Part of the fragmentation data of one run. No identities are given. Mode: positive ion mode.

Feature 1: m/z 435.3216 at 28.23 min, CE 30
>40% | 429.0086; 369.8508; 197.7166; 118.0554; 56.2888; 62.7082

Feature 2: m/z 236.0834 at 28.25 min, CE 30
>40% | 236.0831
<10% | 120.7194; 101.8464; 128.5473; 144.0021; 130.2377

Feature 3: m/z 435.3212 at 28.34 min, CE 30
>40% | 92.0111
10-40% | 174.1803; 231.8619; 63.9472

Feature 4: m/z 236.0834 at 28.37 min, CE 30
>40% | 236.0825
<10% | 75.9368; 77.9604; 62.0393

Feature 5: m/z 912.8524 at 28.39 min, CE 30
>40% | 81.0697; 92.0093; 95.0851; 109.1011; 121.1015; 123.1164; 93.0700; 69.0697; 272.2145; 120.9208; 149.1321
10-40% | 242.8702; 103.8878; 135.1166

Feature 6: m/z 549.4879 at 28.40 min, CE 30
>40% | 102.1279; 93.0366; 95.0852; 69.0697; 272.1776
10-40% | 88.1121; 92.0095; 57.0701; 109.1009; 529.8745; 385.1209; 452.7424; 333.6587; 139.9416

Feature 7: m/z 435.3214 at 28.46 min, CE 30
>40% | 92.0120; 68.0259; 83.2782; 160.9929; 93.4254

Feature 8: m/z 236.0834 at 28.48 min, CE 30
>40% | 236.0826
10-40% | 92.0081
<10% | 120.8668; 165.2157

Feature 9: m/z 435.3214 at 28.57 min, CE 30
>40% | 88.4957; 345.8934; 98.5057; 92.0118; 70.8516; 51.3934

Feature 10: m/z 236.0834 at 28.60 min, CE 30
>40% | 236.0826
10-40% | 92.0081
<10% | 72.0102; 185.1519; 91.9706

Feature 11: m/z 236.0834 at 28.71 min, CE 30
>40% | 236.0823
<10% | 116.9887; 92.0101; 77.0675; 67.9859

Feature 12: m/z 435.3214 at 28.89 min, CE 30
>40% | 245.5846; 329.9794; 70.4365; 102.8546; 73.5869; 73.7934

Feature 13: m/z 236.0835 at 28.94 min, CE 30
>40% | 236.0825
<10% | 92.0094; 71.9660; 67.0341; 67.0303

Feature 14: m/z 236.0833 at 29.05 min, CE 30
>40% | 236.0825
<10% | 92.3843; 106.6748; 110.2347; 55.7241

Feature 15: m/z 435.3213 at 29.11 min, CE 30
>40% | 333.3909; 149.0237; 133.4302; 306.6246; 151.3621; 82.8096; 53.5036; 58.7456

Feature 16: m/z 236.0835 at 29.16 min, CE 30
>40% | 236.0829
<10% | 109.0322; 104.1138; 135.0407

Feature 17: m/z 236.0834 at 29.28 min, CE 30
>40% | 236.0824
<10% | 223.2972; 120.9445; 110.4859; 116.5617; 131.5473; 123.4193; 123.4284; 61.2069; 55.8841; 58.2614; 52.4255; 64.2257; 51.2271

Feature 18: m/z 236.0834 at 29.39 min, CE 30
>40% | 236.0825
10-40% | 92.0079
<10% | 97.8897; 148.1214

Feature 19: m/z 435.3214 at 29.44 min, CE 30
>40% | 109.0230; 149.0231; 60.0783; 55.8932

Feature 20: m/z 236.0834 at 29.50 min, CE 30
>40% | 236.0824
<10% | 198.1330; 62.0538; 91.0077

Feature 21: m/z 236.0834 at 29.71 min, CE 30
>40% | 236.0828
<10% | 143.9864; 112.4645; 61.3004; 118.6393; 91.7800; 87.6052; 66.3266; 62.2697; 53.7743

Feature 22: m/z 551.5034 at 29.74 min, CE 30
>40% | 92.0115; 71.0854; 93.0367
10-40% | 57.0698; 281.8814; 109.0296

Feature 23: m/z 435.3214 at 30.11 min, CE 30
>40% | 355.6013; 335.3330; 60.2536; 135.7235; 111.7338; 60.1263; 152.0497; 90.9053; 53.7524; 70.4814; 52.3589

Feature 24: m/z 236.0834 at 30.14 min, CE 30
>40% | 236.0821
<10% | 215.1071; 57.9319; 73.9640

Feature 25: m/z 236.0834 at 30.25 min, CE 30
>40% | 236.0823
<10% | 144.0520; 140.8853; 92.0098; 76.0411

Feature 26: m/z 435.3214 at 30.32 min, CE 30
>40% | 174.2533; 88.8935; 249.0529; 60.4465; 56.8554; 62.4985; 62.2305; 69.8100; 69.8751

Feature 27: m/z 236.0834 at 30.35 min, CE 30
>40% | 236.0822
<10% | 92.0086; 132.0947; 143.1090; 61.9378

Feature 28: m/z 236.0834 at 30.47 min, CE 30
>40% | 236.0824
<10% | 92.0073; 155.0816

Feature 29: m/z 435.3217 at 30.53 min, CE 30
>40% | 105.7565; 206.2315; 52.8910; 279.1439; 300.6341; 57.1978; 54.3263

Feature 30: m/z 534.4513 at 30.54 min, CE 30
>40% | 88.1117
<10% | 102.1272; 205.0708; 74.0963

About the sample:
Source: Mus musculus
Acquired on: Thermo Q Exactive Orbitrap
Sample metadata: genotype: wild type; dose: 100 uM; material: differentiated adipocytes (cultured cells); strain: 3T3-L1; treatment: even-chain fatty acid mix (FA 16:0, FA 16:1(9Z)); time: 96 h
Data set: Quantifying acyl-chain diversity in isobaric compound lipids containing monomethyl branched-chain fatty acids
